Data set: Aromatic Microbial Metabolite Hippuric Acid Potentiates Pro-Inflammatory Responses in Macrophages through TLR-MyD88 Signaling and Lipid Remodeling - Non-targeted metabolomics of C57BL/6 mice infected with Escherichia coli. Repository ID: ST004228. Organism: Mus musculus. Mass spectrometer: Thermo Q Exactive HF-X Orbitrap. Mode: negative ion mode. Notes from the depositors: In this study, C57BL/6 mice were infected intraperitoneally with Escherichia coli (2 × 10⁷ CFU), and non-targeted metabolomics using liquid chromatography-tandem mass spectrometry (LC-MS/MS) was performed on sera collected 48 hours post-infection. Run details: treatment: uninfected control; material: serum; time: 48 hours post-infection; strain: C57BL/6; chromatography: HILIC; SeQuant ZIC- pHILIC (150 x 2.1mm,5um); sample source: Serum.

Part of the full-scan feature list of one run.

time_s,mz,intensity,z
192,88.0404,4.9e5,-
194,129.0192,1.7e6,-
194,75.0136,3.1e5,-
195,138.0195,3.5e6,1
195,170.9968,5.8e5,-
195,147.0662,4.0e5,-
195,92.0216,2.7e5,-
196,222.0771,1.1e6,1
196,290.0631,4.1e5,-
196,153.0192,3.6e5,-
196,146.0821,3.2e5,-
196,183.0678,3.2e5,-
196,263.0439,3.0e5,-
197,227.0674,1.2e6,1
197,133.0505,2.8e5,-
198,394.0926,3.8e5,-
198,103.0476,2.6e5,-
199,215.0732,4.9e5,-
199,221.0302,4.8e5,-
199,135.9708,4.6e5,-
199,116.9284,3.9e5,-
199,440.0770,3.1e5,-
199,154.0370,2.8e5,-
200,103.0419,7.2e5,-
201,187.0417,1.7e6,-
201,117.0192,4.2e5,-
202,167.0212,4.9e5,-
202,78.9590,4.6e5,-
202,188.0353,2.3e5,-
204,168.0136,5.1e5,-
205,200.0611,1.9e6,-
205,316.1208,5.7e5,-
206,173.0454,3.6e5,-
207,319.0476,5.6e5,-
207,247.0630,3.3e5,-
209,103.0486,3.0e5,-
210,165.0192,2.3e5,-
211,88.7802,1.5e6,-
211,89.2694,1.4e6,-
211,165.0555,8.8e5,-
211,119.0501,5.7e5,-
213,89.0085,1.8e6,-
213,281.0989,3.6e5,-
214,221.0122,4.4e6,-
214,79.9575,5.1e5,-
215,174.0558,5.4e5,-
215,85.9996,4.6e5,-
216,261.0438,1.8e6,-
217,87.0094,4.4e5,-
217,168.0500,4.2e5,-
217,215.8376,3.8e5,-
219,89.0396,2.7e6,-
219,89.0344,2.1e6,-
219,89.0367,2.0e6,-
219,188.9053,6.7e5,-
220,236.0048,5.1e5,-
223,179.0560,2.3e6,-
223,71.0138,1.8e6,-
225,89.2695,1.9e6,-
225,88.7802,1.8e6,-
225,196.0284,7.4e5,-
226,160.0614,1.0e6,-
227,115.0207,8.5e5,-
227,289.0373,5.4e5,-
228,288.9860,6.1e5,-
228,255.0888,5.0e5,-
228,192.9980,3.4e5,-
229,130.0508,7.5e5,-
229,243.1349,7.2e5,-
229,269.2486,4.6e5,-
230,87.0452,2.7e6,-
232,89.0316,3.2e6,-
233,217.0525,1.5e6,-
233,196.0251,5.2e5,-
233,163.0400,4.2e5,-
233,216.0561,4.1e5,-
233,166.0511,2.9e5,-
234,279.0681,9.2e5,-
234,167.0349,7.5e5,-
234,135.0451,5.4e5,-
234,165.0408,3.4e5,-
234,297.1529,2.9e5,-
234,177.0921,2.6e5,-
235,119.0348,3.9e6,1
235,421.1970,1.4e6,2
235,76.9700,8.2e5,-
235,74.9907,3.1e5,-
235,78.9590,2.6e5,-
236,197.0316,9.1e5,-
236,137.0355,5.1e5,-
236,92.0216,3.1e5,-
237,73.0295,2.0e6,-
238,199.0377,7.3e5,-
239,134.0471,8.5e5,-
241,91.0220,4.0e6,-
241,258.9210,2.5e5,-
241,244.9080,2.4e5,-
242,219.1754,4.2e6,-
242,119.0349,3.6e6,-
242,115.0763,2.9e6,-
